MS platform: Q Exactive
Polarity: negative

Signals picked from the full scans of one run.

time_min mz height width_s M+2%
6.34 362.042 8.5e5 82 -
6.34 381.049 7.9e5 63 -
6.44 363.038 3.4e6 76 -
6.54 102.020 6.2e5 8 -
6.57 89.025 2.6e6 27 -
6.62 335.043 2.9e6 43 -
6.62 117.019 1.7e6 50 -
6.62 334.047 7.3e5 43 -
6.69 87.009 9.5e5 26 -
6.76 307.048 7.3e5 35 -
6.84 112.988 1.0e6 28 -
6.97 122.086 1.3e6 9 -
6.97 254.016 1.3e6 35 -
6.97 116.072 1.2e6 11 -
6.97 130.087 6.9e5 39 -
7.12 163.025 1.7e7 93 1
7.14 114.056 6.5e6 15 -
7.14 120.070 9.3e5 15 -
7.22 128.035 4.0e6 9 -
7.22 437.075 1.1e6 13 -
7.22 454.089 8.4e5 12 -
7.24 455.086 4.4e6 10 4
7.24 377.054 3.5e6 13 6
7.24 394.081 1.3e6 10 4
7.24 187.025 1.1e7 7 1
7.24 146.046 4.2e6 7 -
7.24 274.057 2.3e6 7 2
7.24 454.102 1.9e6 7 5
7.24 154.999 1.5e6 7 -
7.24 376.058 9.3e5 9 -
7.24 119.035 8.1e5 6 -
7.24 323.063 7.3e5 8 -
7.24 169.015 6.7e5 7 -
7.24 469.101 6.6e5 6 5
7.24 223.046 6.2e5 7 -
7.24 158.023 6.1e5 7 -
7.26 395.065 9.3e5 12 -
7.27 172.026 1.6e7 7 1
7.27 175.025 3.3e6 10 -
7.27 142.015 1.7e6 7 -
7.27 75.009 1.4e6 9 -
7.27 203.020 1.2e6 7 -
7.29 112.988 7.4e5 4 -
7.32 152.996 8.7e5 10 -
7.34 115.004 4.8e6 9 1
7.34 174.041 9.5e5 16 -
7.36 391.033 2.2e6 12 3
7.36 409.044 9.7e5 16 2
7.37 191.020 1.9e7 55 1
7.37 423.059 3.6e6 24 -
7.37 383.048 2.2e6 15 4
7.37 422.063 8.7e5 22 -
7.39 87.009 1.0e6 24 -
7.42 190.094 2.2e6 12 -
7.42 180.067 2.2e6 13 -
7.43 461.075 1.0e6 17 -
7.46 147.030 4.0e6 34 -
7.46 94.981 7.8e5 9 -
7.49 88.004 9.3e5 6 -
7.54 105.019 8.0e6 6 -
7.54 171.030 1.2e6 22 -
7.56 261.062 7.8e6 21 2
7.56 217.036 1.0e6 15 -
7.59 219.032 2.6e6 12 -
7.59 476.086 1.4e6 16 11
7.59 305.033 1.0e6 18 -
7.59 375.075 6.6e5 15 -
7.61 320.044 1.9e6 15 -
7.61 249.043 9.5e5 18 -
7.61 105.019 8.6e6 10 1
7.66 206.031 1.2e7 24 1
7.66 88.004 1.6e6 28 -
7.69 421.055 1.1e6 17 -
7.74 406.044 1.6e6 29 -
7.74 350.054 1.1e6 28 -
7.74 405.049 7.1e5 42 -
7.74 424.053 6.5e5 24 -
7.84 94.981 1.9e6 22 -
7.84 171.042 9.2e5 15 -
7.86 323.063 8.0e5 24 -
7.86 330.047 6.5e5 24 -
7.89 145.014 1.6e7 66 -
7.91 469.101 1.7e6 12 -
7.91 440.086 6.1e5 42 -
7.96 209.031 3.9e6 49 -
7.96 401.058 1.1e6 39 -
7.98 337.042 1.0e6 31 5
7.99 130.015 1.6e6 33 -
8.04 88.004 1.0e6 6 -
8.04 173.001 8.9e5 10 -
8.06 373.023 7.0e5 13 6
8.06 142.999 1.0e7 21 -
8.06 87.009 1.7e6 40 -
8.06 71.014 9.6e5 15 -
8.06 128.983 8.0e5 7 -
8.06 378.049 7.7e5 13 -
8.06 351.039 7.6e5 13 -
8.06 344.032 7.4e5 9 -
8.09 173.009 1.4e8 21 -
8.09 94.981 2.2e6 16 -
8.09 124.988 1.8e6 19 -
8.11 345.028 3.2e6 9 4
8.11 381.049 1.4e6 9 -
8.11 99.009 2.3e6 49 -
8.11 363.039 1.8e6 10 -
8.11 154.999 1.6e6 12 -
8.11 166.055 9.0e5 22 -
8.11 116.983 7.7e5 32 -
8.11 343.053 6.9e5 12 -
8.13 334.047 1.8e6 10 -
8.14 174.013 9.7e6 21 1
8.14 335.044 7.7e6 10 -
8.14 317.033 4.7e6 12 -
8.14 316.037 1.1e6 12 -
8.14 323.044 6.4e5 21 19
8.16 355.053 2.6e6 17 3
8.16 353.054 1.7e6 19 -
8.16 173.016 7.6e5 16 -
8.19 307.048 2.3e7 10 -
8.19 306.052 6.2e6 10 -
8.19 165.041 4.6e6 6 -
8.19 195.051 1.4e6 13 -
8.19 201.052 6.2e5 13 -
8.21 135.030 3.4e8 4 -
8.21 71.014 1.1e6 9 -
8.24 154.999 1.8e6 25 -
8.26 309.064 1.5e6 12 -
8.26 341.019 9.7e5 13 -
8.26 163.025 6.3e7 19 -
8.26 103.004 1.2e7 16 -
8.26 134.988 4.7e6 6 -
8.26 391.001 1.1e6 12 -
8.26 459.045 1.1e6 9 -
8.26 279.066 8.3e5 6 -
8.26 211.002 6.7e5 10 -
8.29 165.041 7.8e6 10 -
8.29 117.019 4.8e6 7 -
8.31 135.030 1.4e9 7 1
8.31 299.062 1.6e6 10 -
8.31 101.005 1.1e6 9 -
8.33 279.053 2.8e8 15 2
8.33 278.057 7.1e7 15 -
8.33 313.024 1.7e7 10 3
8.33 75.009 1.1e7 9 -
8.33 431.051 5.7e6 8 3
8.33 295.013 5.1e6 9 -
8.33 89.025 4.5e6 15 -
8.33 245.043 4.1e6 11 -
8.33 293.049 2.6e6 12 -
8.33 99.009 1.7e6 6 -
8.33 165.029 7.4e5 18 -
8.35 327.058 3.9e6 17 -
8.36 271.067 1.1e7 10 5
8.36 135.071 5.5e6 12 -
8.36 71.014 1.7e6 9 -
8.36 135.019 1.0e6 6 -
8.36 137.036 9.9e5 7 -
8.38 279.175 7.3e5 12 -
8.38 146.018 2.9e6 4 -
8.38 134.990 1.6e6 10 -
8.38 138.038 7.2e5 10 -
8.41 135.035 5.4e6 6 -
8.41 87.009 3.0e6 18 -
8.43 281.052 2.8e7 7 2
8.43 129.020 6.3e6 7 -
8.43 309.047 4.9e6 7 1
8.43 315.058 1.4e6 7 -
8.43 279.069 1.3e6 2 -
8.43 158.994 8.0e5 16 -
8.48 145.003 1.1e6 12 -
8.51 136.033 1.1e7 10 -
8.51 96.970 7.1e6 15 -
8.51 145.020 4.6e6 10 -
8.51 71.014 3.3e6 9 -
8.51 98.967 3.0e6 21 -
8.51 226.013 1.1e6 21 -
8.51 135.071 9.6e5 16 -
8.53 291.036 2.6e7 9 3
8.53 115.004 1.7e7 9 -
8.53 180.991 9.9e6 12 33
8.53 289.038 4.9e6 11 -
8.53 337.042 4.1e6 14 -
8.53 99.009 2.7e6 10 -
8.53 197.808 1.9e6 18 -
8.53 144.007 1.7e6 18 -
8.53 288.041 1.4e6 11 -
8.53 210.983 8.0e5 23 -
8.55 145.014 8.4e8 13 1
8.55 174.041 9.8e6 26 -
8.55 129.020 7.1e6 4 -
8.55 87.009 5.7e6 12 -
8.55 335.043 3.3e6 16 -
8.55 214.997 2.8e6 12 -
8.55 195.811 1.7e6 18 -
8.55 318.065 1.4e6 16 20
8.55 199.805 9.2e5 18 -
8.57 334.047 7.9e5 16 -
8.58 323.043 2.1e6 16 -
8.58 216.994 1.2e6 13 -
8.58 127.004 7.1e5 13 -
8.60 208.986 2.3e6 28 -
8.60 246.026 8.5e5 11 -
8.63 118.051 8.4e5 15 -
8.68 129.020 6.3e6 9 -
8.68 161.009 3.5e6 37 -
8.68 130.051 1.7e6 6 -
8.68 135.035 9.3e5 13 -
8.70 117.019 1.7e6 31 -
8.70 313.024 1.6e6 9 -
8.70 315.057 9.9e5 10 -
8.73 201.052 2.7e6 15 -
8.73 163.074 7.5e5 21 -
8.75 130.051 2.4e6 9 -
8.75 327.058 1.7e6 17 6
8.75 345.076 7.6e5 10 -
8.77 318.097 9.6e5 11 1
8.77 281.058 8.2e5 6 -
8.77 292.073 6.4e5 12 -
8.80 135.036 6.8e5 15 -
8.82 309.064 9.1e6 13 -
8.82 136.033 4.0e6 9 -
8.82 308.068 2.2e6 14 -
8.82 171.007 1.1e6 13 -
8.82 439.149 7.0e5 12 2
8.85 195.051 6.3e6 15 -
8.85 96.970 2.5e6 25 -
8.87 165.041 1.8e7 15 -
8.87 111.009 1.4e6 18 -
8.89 311.062 7.5e5 14 -
8.90 339.075 2.9e6 12 -
8.90 142.999 2.0e6 10 -
8.90 338.078 8.3e5 11 -
8.90 664.121 7.2e5 12 14
8.90 383.065 6.7e5 13 -
8.90 145.009 6.6e5 9 -
8.99 353.054 1.9e6 37 -
8.99 365.054 8.9e5 14 -
8.99 383.048 6.3e5 19 -
9.00 94.981 2.3e6 28 -
9.00 265.057 7.0e5 16 -
9.02 226.997 8.6e6 22 34
9.02 128.048 1.2e6 6 -
9.05 71.014 6.1e5 6 -
9.07 129.020 6.8e6 22 -
9.07 319.048 4.4e6 6 6
9.07 349.059 1.7e6 10 -
9.07 318.052 1.1e6 5 -
9.09 87.009 4.7e6 25 -
9.09 75.009 6.3e5 7 -
9.12 146.059 2.6e7 12 -
9.12 375.038 3.4e6 6 6
9.12 128.049 1.8e6 9 -
9.12 393.049 1.8e6 8 -
9.12 374.042 1.2e6 16 -
9.12 189.004 1.2e6 13 -
9.12 662.105 7.3e5 12 14
9.12 145.062 6.3e5 12 -
9.17 175.031 3.7e7 4 -
9.17 175.030 3.1e7 4 -
9.17 351.073 1.7e6 4 -
9.17 112.988 9.1e5 31 -
9.17 211.002 8.2e5 17 -
9.17 359.059 7.1e5 4 -
9.22 175.018 4.1e7 12 -
9.22 175.018 2.1e7 7 -
9.22 358.047 8.2e6 35 -
9.22 351.041 2.1e6 4 -
9.22 365.037 1.0e6 15 -
9.22 359.027 7.4e5 4 -
9.22 201.021 6.5e5 12 -
9.24 175.086 1.3e7 10 -
9.24 174.017 5.9e6 32 -
9.26 359.043 3.0e7 36 -
9.26 71.014 3.1e6 12 -
9.26 116.007 2.9e6 28 -
9.26 231.063 6.1e5 12 -
9.29 175.030 8.0e7 6 -
9.29 175.032 6.8e7 6 -
9.29 175.034 2.9e7 6 -
9.29 175.036 1.4e7 6 -
9.29 174.963 1.2e7 12 -
9.29 351.073 3.2e6 4 -
9.29 351.042 2.9e6 4 -
9.29 351.086 6.3e5 4 -
9.31 176.021 1.8e6 9 -
9.31 101.025 1.4e6 88 -
9.31 131.035 1.4e6 29 -
9.31 535.075 6.1e5 25 -
9.34 175.025 3.2e9 17 -
9.34 351.058 1.4e8 22 3
9.34 112.988 1.3e6 17 -
9.34 131.046 1.1e6 17 -
9.34 421.097 7.2e5 13 -
9.36 113.024 4.1e6 25 -
9.36 375.003 2.2e6 20 -
9.36 393.014 1.1e6 22 -
9.39 115.004 5.7e7 28 -
9.39 87.009 1.6e7 26 -
9.41 362.037 8.5e6 15 -
9.41 175.029 7.9e7 4 -
9.41 175.031 7.5e7 4 -
9.41 174.964 1.4e7 10 -
9.41 114.020 4.4e6 15 -
9.41 351.073 4.1e6 4 -
9.41 351.043 3.3e6 4 -
9.41 86.001 2.3e6 25 -
9.41 351.080 1.6e6 6 -
9.41 389.014 8.5e5 21 -
9.43 177.029 3.7e7 28 -
9.43 186.005 2.3e7 15 -
9.43 360.047 4.5e6 36 -
9.43 253.003 2.1e6 6 -
9.43 85.030 1.9e6 32 -
9.43 176.090 1.0e6 15 -
9.43 161.009 7.8e5 10 -
9.43 354.065 7.6e5 16 -
9.43 73.029 6.9e5 23 -
9.46 175.011 5.4e6 7 -
9.46 349.060 2.4e6 13 -
9.46 175.007 2.4e6 7 -
9.46 174.983 1.0e6 6 -
9.46 83.014 8.9e5 23 -
9.46 348.064 8.5e5 8 -
9.46 234.992 6.7e5 20 -
9.48 373.039 5.4e6 29 -
9.48 127.004 7.4e6 26 -
9.48 154.999 6.1e5 41 -
9.50 361.048 9.1e5 35 -
9.51 437.021 6.3e5 6 -
9.53 175.019 5.9e7 4 -
9.53 135.030 1.1e7 59 -
9.53 351.042 3.0e6 4 -
9.53 351.072 2.0e6 3 -
9.53 359.027 8.4e5 6 -
9.53 347.044 7.9e5 16 -
9.56 254.991 1.4e6 7 1
9.58 390.081 6.3e5 10 -
9.60 395.065 1.4e6 49 -
9.63 306.077 1.3e6 13 3
9.65 534.123 5.9e6 13 -
9.65 214.049 8.8e5 12 -
9.65 305.052 6.5e5 26 -
9.68 128.035 1.1e7 7 -
9.68 175.002 9.9e5 9 -
9.70 175.087 2.8e6 13 -
9.70 535.126 1.1e6 13 -
9.70 161.009 1.0e6 56 -
9.70 175.048 8.3e5 7 -
9.72 358.092 1.1e6 11 -
9.73 146.046 1.1e8 13 1
9.73 102.056 1.4e6 13 -
9.73 893.228 1.1e6 16 -
9.73 147.043 1.0e6 13 -
9.73 152.060 9.3e5 13 -
9.73 505.144 8.5e5 7 3
9.73 717.193 6.1e5 13 -
9.75 128.035 1.2e7 6 -
9.75 182.059 5.3e6 18 -
9.78 367.053 1.5e7 53 -
9.78 96.970 5.2e6 18 -
9.78 244.059 4.3e6 15 -
9.78 111.009 2.1e6 62 -
9.78 329.113 1.4e6 9 -
9.78 89.025 1.2e6 47 -
9.78 168.044 1.1e6 13 -
9.78 112.988 8.0e5 6 -
9.78 78.959 7.6e5 12 -
9.78 146.041 7.0e5 10 -
9.80 319.049 1.7e6 18 -
9.82 94.981 2.1e6 25 -
9.85 174.041 2.0e7 13 -
9.85 130.051 8.5e5 13 -
9.87 386.067 1.3e6 57 -
9.87 350.074 1.1e6 11 6
9.90 361.023 8.0e5 35 -
9.92 147.030 8.1e6 31 -
9.92 132.030 7.2e6 12 -
9.92 175.034 1.4e6 15 -
9.92 75.009 1.0e6 37 -
9.95 191.020 1.9e7 70 -
9.95 385.063 7.8e6 58 -
9.95 137.041 9.6e5 12 -
9.99 375.038 2.6e6 43 -
10.00 347.039 1.2e6 12 -
10.02 171.007 2.9e6 13 -
10.02 105.019 1.3e6 6 -
10.05 75.009 2.2e6 7 -
10.05 277.057 1.9e6 17 -
10.10 164.057 9.7e5 21 -
10.12 426.023 2.0e6 18 48
10.17 87.009 2.6e6 4 -
10.17 192.023 1.4e6 67 -
10.19 111.009 1.5e6 13 -
10.19 105.019 1.2e6 24 -
10.22 393.049 2.5e6 42 2
10.22 115.004 2.2e6 10 -
10.22 391.033 2.1e6 70 -
10.22 145.015 1.9e6 19 -
10.22 353.054 7.3e5 12 -
10.22 175.018 7.1e5 13 -
